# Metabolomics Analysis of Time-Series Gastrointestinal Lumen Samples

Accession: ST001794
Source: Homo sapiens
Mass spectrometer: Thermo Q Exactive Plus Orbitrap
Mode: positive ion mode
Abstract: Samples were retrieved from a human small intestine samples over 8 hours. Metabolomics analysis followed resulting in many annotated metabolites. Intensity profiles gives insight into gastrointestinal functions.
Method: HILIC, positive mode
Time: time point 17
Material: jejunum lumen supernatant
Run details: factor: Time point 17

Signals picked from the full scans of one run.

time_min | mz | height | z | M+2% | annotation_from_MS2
5.70 | 468.310 | 1.0e7 | 1 | 4 | LPC 14:0, C22H46NO7P [M+H]+
5.70 | 122.097 | 4.0e6 | - | - | C8H12N+
5.70 | 83.061 | 3.3e6 | - | - |
5.70 | 279.171 | 4.2e6 | 1 | - |
5.72 | 88.076 | 3.1e6 | - | - |
5.74 | 556.332 | 3.3e6 | 1 | - |
5.74 | 464.302 | 3.8e6 | 1 | 3 |
5.78 | 279.171 | 6.6e6 | 1 | 1 |
5.81 | 466.300 | 3.2e6 | 1 | - | C26H44NO4S+
5.81 | 83.061 | 2.9e6 | - | - |
5.81 | 88.076 | 2.7e6 | - | - |
5.85 | 141.001 | 2.9e6 | - | - |
5.86 | 88.076 | 3.4e6 | 1 | - |
5.87 | 232.155 | 3.1e7 | 1 | 1 | C11H22NO4+
5.87 | 466.294 | 4.5e6 | 1 | - | LPE 17:1, C22H44NO7P [M+H]+
5.93 | 344.255 | 3.0e6 | 1 | 2 |
5.96 | 241.204 | 2.7e6 | 2 | - |
5.98 | 158.027 | 7.2e6 | - | - |
6.01 | 466.317 | 3.2e6 | 1 | 6 |
6.07 | 265.119 | 4.3e6 | 1 | 1 |
6.15 | 74.097 | 2.9e6 | - | - |
6.22 | 245.187 | 1.1e7 | 1 | 1 |
6.23 | 158.027 | 7.0e6 | - | - |
6.23 | 74.097 | 3.4e6 | 1 | - |
6.23 | 88.076 | 2.9e6 | - | - |
6.26 | 510.355 | 4.9e6 | 1 | - |
6.27 | 524.371 | 2.0e7 | 1 | 6 |
6.27 | 116.579 | 7.2e6 | - | - |
6.28 | 466.317 | 6.5e8 | 1 | 5 | glycocholic acid, C26H43NO6 [M+H]+
6.28 | 483.344 | 2.0e8 | 1 | 5 | C26H47N2O6+
6.28 | 448.307 | 1.7e8 | 1 | 5 | glycocholic acid, C26H43NO6 [M+H-H2O]+
6.28 | 430.296 | 1.2e8 | 1 | 5 | C26H40NO4+
6.28 | 412.286 | 4.1e7 | 1 | 4 | C26H38NO3+
6.29 | 533.327 | 1.6e8 | 1 | 5 |
6.29 | 480.279 | 2.0e7 | 1 | - |
6.29 | 462.268 | 1.1e7 | 1 | - |
6.29 | 116.577 | 6.4e6 | - | - |
6.30 | 516.300 | 2.7e7 | 1 | 5 |
6.30 | 498.289 | 2.6e7 | 1 | 4 |
6.33 | 74.097 | 3.5e6 | - | - |
6.34 | 140.090 | 8.7e7 | 1 | - |
6.35 | 118.065 | 2.8e6 | - | - |
6.37 | 140.090 | 2.2e8 | 1 | - |
6.37 | 88.076 | 2.8e6 | - | - |
6.37 | 318.182 | 2.7e6 | 1 | - |
6.39 | 511.376 | 1.6e7 | 1 | 6 |
6.39 | 547.306 | 2.9e6 | 1 | - |
6.39 | 88.076 | 2.7e6 | - | - |
6.40 | 432.312 | 8.2e6 | 1 | 5 |
6.40 | 414.301 | 4.6e6 | 1 | 5 | C26H40NO3+
6.49 | 218.139 | 1.4e7 | 1 | 1 |
6.49 | 754.452 | 4.7e6 | 1 | 11 | C39H60N7O8+
6.50 | 74.097 | 5.9e6 | - | - |
6.52 | 88.076 | 2.7e6 | - | - |
6.54 | 328.224 | 3.4e6 | 1 | 1 |
6.55 | 526.315 | 6.3e6 | 1 | 6 | C24H49NO9P+
6.56 | 74.097 | 6.9e6 | - | - |
6.58 | 74.097 | 7.1e6 | - | - |
6.58 | 439.293 | 5.9e6 | 1 | 4 | C22H39N4O5+
6.59 | 581.367 | 2.1e7 | 1 | 6 | C28H49N6O7+
6.60 | 603.349 | 3.4e6 | 1 | 7 | C28H48N6NaO7+
6.64 | 74.097 | 8.6e6 | - | - |
6.65 | 88.076 | 2.8e6 | - | - |
6.68 | 464.193 | 2.7e6 | 1 | 6 | C23H30NO9+
6.72 | 88.076 | 2.7e6 | - | - |
6.73 | 74.097 | 1.1e7 | - | - |
6.75 | 160.134 | 7.1e6 | - | - | C8H18NO2+
6.75 | 254.162 | 3.9e6 | 1 | - |
6.77 | 88.076 | 2.7e6 | - | - |
6.79 | 231.171 | 4.1e6 | 1 | - |
6.80 | 160.134 | 1.5e7 | - | - | C8H18NO2+
6.82 | 74.097 | 1.6e7 | 1 | - |
6.83 | 74.097 | 1.7e7 | 1 | - |
6.90 | 74.097 | 2.0e7 | 1 | - |
6.91 | 158.118 | 4.3e6 | - | - |
6.94 | 74.097 | 2.4e7 | 1 | - |
6.94 | 158.118 | 9.3e6 | 1 | - |
6.94 | 111.092 | 5.3e6 | - | - |
6.94 | 118.087 | 2.7e6 | - | - |
6.97 | 205.098 | 1.4e7 | 1 | - |
6.97 | 188.071 | 6.3e6 | 1 | - |
6.98 | 213.148 | 9.5e6 | 1 | 1 |
6.98 | 212.142 | 3.5e6 | - | - |
6.98 | 195.115 | 2.8e6 | - | - |
6.99 | 263.140 | 4.8e6 | 1 | 2 |
6.99 | 360.193 | 4.5e6 | 1 | 3 | C19H26N3O4+
7.00 | 166.087 | 4.6e7 | 1 | - | C9H12NO2+
7.00 | 120.081 | 1.3e7 | 1 | - | C8H10N+
7.00 | 380.219 | 6.9e6 | 1 | 3 |
7.01 | 74.097 | 2.5e7 | 1 | - |
7.01 | 174.137 | 2.0e7 | 1 | - |
7.01 | 326.208 | 4.5e6 | 1 | 2 | C16H28N3O4+
7.01 | 128.131 | 3.9e6 | 1 | - |
7.06 | 74.097 | 2.9e7 | 1 | - |
7.09 | 122.925 | 3.8e6 | - | - |
7.09 | 290.848 | 2.7e6 | 1 | 28 |
7.13 | 74.097 | 3.2e7 | - | - |
7.13 | 132.102 | 2.6e7 | 1 | - |
7.13 | 86.097 | 7.7e6 | 1 | - |
7.13 | 96.159 | 6.6e6 | 1 | - |
7.14 | 142.165 | 2.3e7 | 1 | - |
7.14 | 86.097 | 4.7e6 | 1 | - |
7.15 | 607.383 | 7.8e6 | 1 | 7 |
7.17 | 144.102 | 6.3e6 | 1 | - |
7.18 | 74.097 | 3.4e7 | 1 | - |
7.21 | 74.097 | 3.6e7 | - | - |
7.26 | 113.108 | 2.7e6 | 1 | - | C6H13N2+
7.27 | 204.124 | 1.7e8 | 1 | 1 | C9H18NO4+
7.27 | 229.155 | 1.5e7 | 1 | - |
7.28 | 74.097 | 3.9e7 | - | - |
7.28 | 207.142 | 2.7e7 | 1 | 1 |
7.28 | 130.087 | 5.8e6 | 1 | - |
7.30 | 127.143 | 1.6e8 | 1 | - |
7.30 | 118.086 | 8.5e7 | 1 | - |
7.30 | 86.097 | 1.0e7 | 1 | - | C5H12N+
7.30 | 119.090 | 4.5e6 | 1 | - |
7.31 | 132.102 | 2.2e7 | 1 | - |
7.31 | 244.080 | 6.6e6 | 1 | - | C8H15NNaO6+
7.31 | 260.054 | 4.0e6 | 1 | 7 |
7.32 | 74.097 | 4.1e7 | 1 | - |
7.32 | 142.165 | 1.6e7 | 1 | - |
7.32 | 86.097 | 8.2e6 | 1 | - | C5H12N+
7.32 | 96.159 | 6.3e6 | 1 | - |
7.33 | 113.108 | 2.8e6 | - | - |
7.34 | 96.159 | 4.4e6 | - | - |
7.36 | 74.097 | 4.2e7 | - | - |
7.37 | 144.102 | 4.8e6 | 1 | - | C7H14NO2+
7.38 | 711.407 | 7.4e6 | 2 | - |
7.38 | 62.060 | 3.8e6 | 1 | - |
7.46 | 113.108 | 2.6e6 | - | - |
7.50 | 74.097 | 4.7e7 | 1 | - |
7.53 | 150.059 | 4.3e6 | 1 | 4 | Methionine, C5H11NO2S [M+H]+
7.53 | 118.087 | 4.2e6 | - | - |
7.54 | 138.055 | 6.0e7 | 1 | - | C7H8NO2+
7.54 | 158.109 | 4.3e6 | 1 | 4 |
7.57 | 74.097 | 4.6e7 | - | - |
7.61 | 74.097 | 3.9e7 | - | - |
7.65 | 118.087 | 5.6e6 | - | - |
7.70 | 271.075 | 7.0e6 | 1 | 4 |
7.70 | 293.057 | 4.3e6 | 1 | 4 |
7.70 | 139.123 | 3.8e6 | - | - |
7.70 | 111.092 | 3.7e6 | - | - |
7.70 | 113.108 | 2.9e6 | - | - | C6H13N2+
7.71 | 74.097 | 4.9e7 | - | - |
7.73 | 74.097 | 5.6e7 | - | - |
7.75 | 74.097 | 4.5e7 | - | - |
7.76 | 118.087 | 4.7e6 | - | - |
7.78 | 74.097 | 5.0e7 | - | - |
7.79 | 162.113 | 2.0e7 | - | - | C7H16NO3+
7.81 | 118.087 | 4.5e6 | - | - |
7.81 | 80.131 | 3.0e6 | - | - |
7.82 | 126.137 | 6.8e6 | - | - |
7.84 | 74.097 | 4.7e7 | - | - |
7.84 | 116.071 | 4.5e6 | 1 | - |
7.84 | 118.087 | 4.5e6 | - | - |
7.84 | 146.118 | 3.5e6 | 1 | - | C7H16NO2+
7.85 | 162.113 | 5.9e7 | 1 | 1 | C7H16NO3+
7.85 | 165.132 | 5.7e7 | 1 | 1 |
7.85 | 123.115 | 7.8e6 | 1 | - |
7.85 | 80.131 | 4.4e6 | 1 | - |
7.85 | 184.095 | 2.7e6 | 1 | - |
7.85 | 187.114 | 2.6e6 | 1 | - |
7.87 | 90.977 | 1.6e7 | 1 | - |
7.87 | 226.952 | 1.6e7 | 1 | 1 |
7.87 | 158.964 | 4.7e6 | 1 | - |
7.88 | 236.072 | 3.9e6 | 1 | - |
7.88 | 116.071 | 3.6e6 | - | - |
7.89 | 74.097 | 4.7e7 | - | - |
7.91 | 126.137 | 6.7e6 | - | - |
7.91 | 123.115 | 6.0e6 | - | - |
7.91 | 80.131 | 4.1e6 | - | - |
7.91 | 118.087 | 3.9e6 | - | - |
7.93 | 74.097 | 5.4e7 | - | - |
7.95 | 123.115 | 4.5e6 | - | - |
7.95 | 75.100 | 2.8e6 | - | - |
7.98 | 74.097 | 6.4e7 | - | - |
7.98 | 141.066 | 4.4e6 | 1 | - |
7.98 | 70.065 | 2.9e6 | - | - |
7.99 | 203.053 | 6.3e7 | 1 | 1 |
8.00 | 383.117 | 9.8e6 | 1 | 3 |
8.01 | 113.108 | 6.4e6 | 1 | - | C6H13N2+
8.01 | 111.092 | 5.7e6 | - | - |
8.01 | 139.123 | 5.7e6 | - | - |
8.01 | 70.065 | 3.1e6 | - | - |
8.01 | 75.100 | 3.0e6 | - | - |
8.01 | 116.107 | 2.8e6 | - | - | C6H14NO+
8.03 | 213.124 | 8.8e6 | 1 | - | C10H17N2O3+
8.04 | 74.097 | 5.3e7 | - | - |
8.05 | 187.108 | 3.4e6 | 1 | - |
8.09 | 139.123 | 5.4e6 | - | - |
8.09 | 116.107 | 2.7e6 | - | - | C6H14NO+
8.10 | 74.097 | 5.4e7 | - | - |
8.11 | 349.111 | 4.0e6 | 1 | 3 |
8.12 | 74.097 | 5.0e7 | 1 | - |
8.18 | 132.077 | 1.2e8 | 1 | - |
8.18 | 135.096 | 1.6e7 | - | - |
8.18 | 719.875 | 2.7e6 | 2 | - |
8.19 | 154.059 | 5.9e6 | 1 | - |
8.20 | 263.147 | 1.3e7 | 1 | - |
8.20 | 266.166 | 4.9e6 | 1 | - |
